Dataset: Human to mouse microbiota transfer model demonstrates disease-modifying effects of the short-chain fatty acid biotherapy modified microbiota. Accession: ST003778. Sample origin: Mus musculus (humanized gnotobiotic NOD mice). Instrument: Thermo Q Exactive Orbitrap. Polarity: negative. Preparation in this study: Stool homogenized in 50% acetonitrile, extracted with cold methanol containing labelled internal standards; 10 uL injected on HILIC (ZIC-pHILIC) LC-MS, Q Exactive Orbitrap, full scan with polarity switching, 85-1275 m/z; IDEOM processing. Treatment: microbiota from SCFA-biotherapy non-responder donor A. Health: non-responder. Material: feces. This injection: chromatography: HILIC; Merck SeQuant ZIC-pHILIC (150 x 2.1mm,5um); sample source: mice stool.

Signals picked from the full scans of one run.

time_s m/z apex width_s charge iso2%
349 381.191 4.1e5 16 - -
349 291.087 4.0e5 42 - -
349 314.067 3.3e5 18 - -
349 294.070 3.3e5 10 - -
349 378.091 2.9e5 24 - -
349 219.123 2.7e5 7 - -
350 242.608 5.9e5 35 - -
350 216.033 5.6e5 5 - -
350 296.133 5.2e5 17 - -
350 121.058 4.3e5 49 - -
350 309.061 3.5e5 36 - -
350 268.054 2.8e5 16 - -
350 255.135 2.8e5 12 - -
350 421.113 2.7e5 9 - -
351 129.056 2.5e6 13 - -
351 399.192 2.0e6 13 1 -
351 138.056 5.9e5 15 - -
351 314.124 4.7e5 24 - -
351 285.111 3.3e5 6 - -
351 292.118 3.2e5 28 - -
351 359.076 2.8e5 13 - -
352 242.091 8.8e5 50 - -
352 153.056 4.2e5 55 - -
353 303.090 2.1e6 12 - -
353 209.082 1.2e6 26 - -
353 207.066 5.5e5 17 - -
353 249.042 4.5e5 22 - -
353 167.020 4.1e5 15 - -
353 315.098 4.1e5 13 - -
353 396.129 4.0e5 38 - -
353 287.128 3.7e5 10 - -
353 363.072 3.6e5 34 - -
353 157.087 3.4e5 25 - -
353 161.045 3.2e5 90 - -
353 304.118 3.1e5 8 - -
353 150.056 3.0e5 30 - -
353 222.088 3.0e5 25 - -
353 309.146 3.0e5 6 - -
353 163.040 2.9e5 5 - -
354 195.030 9.8e5 20 - -
354 319.130 3.7e5 26 - -
354 390.119 3.7e5 24 - -
354 262.108 3.4e5 11 - -
354 302.070 3.4e5 11 - -
354 168.066 3.2e5 81 - -
354 185.082 3.1e5 15 - -
354 316.083 2.8e5 11 - -
355 267.051 1.9e6 37 - -
355 311.077 1.5e6 75 - -
355 297.146 1.1e6 10 - -
355 235.061 9.1e5 36 - -
355 349.092 9.0e5 31 - -
355 280.082 6.9e5 32 - -
355 241.107 6.0e5 30 - -
355 299.076 5.9e5 30 - -
355 250.659 4.8e5 14 - -
355 340.139 3.9e5 22 - -
355 334.129 3.7e5 37 - -
355 299.113 3.7e5 26 - -
355 330.098 3.6e5 35 - -
355 335.126 3.6e5 9 - -
355 305.087 3.5e5 42 - -
355 313.165 3.2e5 29 - -
355 367.151 3.1e5 15 - -
355 164.071 3.0e5 33 - -
355 342.115 3.0e5 16 - -
355 639.155 2.9e5 24 - -
355 206.046 2.7e5 45 - -
356 256.065 2.4e6 9 - -
356 378.118 1.8e6 18 1 -
356 285.062 1.6e6 15 - -
356 208.061 1.1e6 12 - -
356 293.151 1.1e6 15 - -
356 193.050 1.1e6 13 - -
356 297.097 1.0e6 67 - -
356 283.081 9.1e5 44 - -
356 209.045 7.8e5 71 - -
356 301.056 7.4e5 12 - -
356 243.051 7.2e5 15 - -
356 180.066 5.5e5 40 - -
356 394.113 5.1e5 23 - -
356 308.076 5.0e5 25 - -
356 248.057 4.6e5 26 - -
356 150.019 4.3e5 8 - -
356 231.087 3.8e5 53 - -
356 387.155 3.8e5 10 - -
356 354.119 3.8e5 58 - -
356 152.035 3.7e5 6 - -
356 127.076 3.6e5 17 - -
356 261.135 3.4e5 8 - -
356 203.092 3.4e5 39 - -
356 303.072 3.3e5 40 - -
356 352.139 3.3e5 7 - -
356 249.077 3.2e5 24 - -
356 310.142 3.2e5 6 - -
356 178.051 3.0e5 7 - -
356 315.181 2.9e5 7 - -
356 311.149 2.8e5 7 - -
356 241.071 1.5e6 43 - -
356 294.098 1.4e6 41 - -
